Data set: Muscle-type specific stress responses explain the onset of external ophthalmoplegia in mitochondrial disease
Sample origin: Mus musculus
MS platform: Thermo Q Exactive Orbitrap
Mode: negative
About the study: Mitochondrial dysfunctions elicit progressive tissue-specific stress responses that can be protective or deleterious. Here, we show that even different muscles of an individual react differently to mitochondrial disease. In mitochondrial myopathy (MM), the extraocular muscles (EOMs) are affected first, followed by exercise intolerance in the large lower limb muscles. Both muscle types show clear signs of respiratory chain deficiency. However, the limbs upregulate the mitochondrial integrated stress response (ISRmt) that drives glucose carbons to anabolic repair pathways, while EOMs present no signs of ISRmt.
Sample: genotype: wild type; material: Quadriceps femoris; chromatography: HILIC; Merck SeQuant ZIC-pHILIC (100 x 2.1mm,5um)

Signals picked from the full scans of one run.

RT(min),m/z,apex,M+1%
17.54,91.040,9.5e5,-
17.60,78.959,2.5e5,-
17.68,157.123,5.8e5,-
17.70,85.030,2.9e5,-
17.72,84.009,1.4e6,-
17.72,60.998,1.3e6,-
17.74,61.006,8.3e6,-
17.74,59.997,3.7e5,-
17.76,80.965,3.3e5,-
17.86,61.006,5.2e6,-
17.86,91.669,1.8e5,-
17.90,101.061,3.3e5,-
17.92,89.047,3.7e5,-
17.92,136.950,2.6e5,-
17.96,90.972,3.8e5,-
17.98,89.003,3.4e5,-
17.98,78.959,2.3e5,-
18.02,120.973,2.5e5,-
18.16,59.985,4.0e5,-
18.20,129.056,5.4e5,-
18.20,89.047,4.0e5,-
18.20,85.030,3.1e5,-
18.28,61.007,3.6e6,-
18.28,60.987,1.3e6,-
18.36,114.056,2.4e5,-
18.46,94.993,8.9e5,-
18.46,101.025,3.3e5,-
18.46,120.972,3.0e5,-
18.48,60.981,2.7e6,-
18.50,136.950,2.2e5,-
18.58,62.013,3.4e5,-
18.60,61.005,8.1e6,-
18.60,59.985,3.9e5,-
18.60,89.002,3.5e5,-
18.74,84.009,1.2e6,-
18.78,61.006,7.1e6,-
18.78,61.007,1.8e6,-
18.86,114.056,2.2e5,-
18.90,120.972,3.0e5,-
19.06,60.955,4.6e5,-
19.08,60.942,8.6e5,-
19.08,62.013,3.4e5,-
19.08,163.061,2.3e5,-
19.10,60.010,9.9e5,-
19.10,143.108,3.5e5,-
19.14,94.993,9.3e5,-
19.16,89.021,2.7e5,-
19.18,60.989,1.9e6,-
19.32,85.030,3.1e5,-
19.34,60.991,5.9e6,-
19.34,103.041,3.6e5,-
19.34,136.950,2.0e5,-
19.42,90.972,4.4e5,-
19.44,115.040,2.8e5,-
19.47,71.014,2.8e5,-
19.52,237.125,3.0e5,-
19.55,60.981,6.3e6,-
19.59,89.002,3.5e5,-
19.65,143.108,1.9e5,-
19.67,60.998,1.9e6,-
19.70,91.668,1.9e5,-
19.74,136.950,2.2e5,-
19.76,103.041,3.1e5,-
19.78,60.980,8.8e6,-
19.78,90.972,3.8e5,-
19.84,59.014,3.4e6,-
19.86,60.010,5.5e5,-
19.90,60.998,2.2e6,-
19.97,59.014,3.2e6,-
20.00,87.009,7.4e5,-
20.00,103.041,3.2e5,-
20.01,94.993,9.5e5,-
20.01,120.973,3.5e5,-
20.01,143.108,2.9e5,-
20.01,115.077,1.9e5,-
20.04,89.003,3.0e5,-
20.07,59.997,3.3e5,-
20.15,89.047,3.3e5,-
20.17,237.124,2.7e5,-
20.19,85.030,3.5e5,-
20.23,120.972,2.8e5,-
20.27,59.014,3.7e6,-
20.29,103.041,3.3e5,-
20.31,143.108,3.0e5,-
20.35,61.006,7.5e6,-
20.43,60.981,8.4e6,-
20.43,61.005,7.1e6,-
20.45,61.999,3.1e5,-
20.47,101.025,4.2e5,-
20.49,60.990,2.5e6,-
20.51,114.056,2.1e5,-
20.53,74.025,2.1e5,-
20.61,61.031,4.2e5,-
20.63,115.040,3.4e5,-
20.71,59.025,5.6e5,-
20.71,101.025,3.6e5,-
20.71,59.985,3.5e5,-
20.73,61.004,3.3e6,-
20.73,91.668,2.2e5,-
20.77,239.060,4.6e5,-
20.87,143.108,4.5e5,-
20.93,60.989,2.2e6,-
20.95,61.006,8.8e6,-
20.95,89.024,7.2e5,-
21.03,60.021,4.7e5,-
21.07,85.030,3.7e5,-
21.09,165.041,5.2e5,-
21.11,239.059,3.5e5,-
21.13,59.985,4.9e5,-
21.17,59.997,3.6e5,-
21.27,101.061,5.0e5,-
21.31,213.078,3.5e5,-
21.44,98.950,7.9e5,-
21.45,116.072,3.6e5,-
21.48,94.981,1.4e6,-
21.48,60.968,4.7e5,-
21.68,61.005,3.0e6,-
21.68,75.009,3.7e5,-
21.70,56.996,8.5e5,-
21.70,91.668,2.3e5,-
21.78,137.941,4.4e5,-
21.80,59.014,4.0e6,-
21.80,121.030,7.3e5,-
21.84,143.108,4.7e5,-
21.84,256.236,4.1e5,-
21.84,135.971,2.5e5,-
21.88,135.945,7.9e5,-
21.88,101.025,2.8e5,-
21.90,85.030,4.4e5,-
21.92,61.005,8.3e6,-
21.98,59.014,3.8e6,-
21.98,171.139,2.7e5,-
21.98,115.077,2.2e5,-
22.02,213.078,3.1e5,-
22.04,59.985,6.5e5,-
22.04,101.025,2.7e5,-
22.14,60.988,1.3e6,-
22.20,60.022,5.2e5,-
22.22,91.029,3.3e5,-
22.22,91.668,2.1e5,-
22.24,59.997,5.1e5,-
22.28,61.005,6.0e6,-
22.28,60.942,1.0e6,-
22.34,56.996,8.1e5,-
22.42,61.006,8.7e6,-
22.42,60.990,2.8e6,-
22.48,60.997,2.6e6,-
22.56,143.108,3.3e5,-
22.56,59.025,3.2e5,-
22.60,61.006,3.3e6,-
22.62,61.006,8.7e6,-
22.66,60.980,3.4e6,-
22.66,60.998,1.6e6,-
22.66,256.236,4.2e5,-
22.66,75.009,3.7e5,-
22.68,122.968,4.1e5,-
22.68,101.025,2.2e5,-
22.70,115.077,2.4e5,-
22.72,59.025,4.9e5,-
22.74,59.014,3.7e6,-
22.74,143.108,5.5e5,-
22.84,61.006,8.2e6,-
22.87,91.668,2.3e5,-
22.91,59.997,3.5e5,-
22.93,135.945,3.9e5,-
22.97,60.942,1.1e6,-
22.97,85.030,3.8e5,-
22.97,75.009,2.3e5,-
23.01,96.970,2.4e5,-
23.07,56.996,1.2e6,-
23.11,256.236,3.3e5,-
23.13,59.014,3.0e6,-
23.13,116.072,3.4e5,-
23.19,121.041,3.8e5,-
23.23,59.014,3.1e6,-
23.23,75.009,2.8e5,-
23.25,61.005,5.4e6,-
23.29,143.108,4.5e5,-
23.37,96.970,3.0e5,-
23.43,56.996,1.2e6,-
23.43,114.056,2.3e5,-
23.53,60.010,6.4e5,-
23.53,135.945,2.9e5,-
23.55,100.986,3.6e6,-
23.55,115.077,2.2e5,-
23.59,56.996,1.3e6,-
23.59,59.997,4.0e5,-
23.61,227.201,3.3e5,-
23.67,60.980,7.1e6,-
23.73,87.045,3.1e5,-
23.75,60.022,4.2e5,-
23.79,228.932,3.6e5,-
23.81,135.971,3.7e5,-
23.81,96.970,2.6e5,-
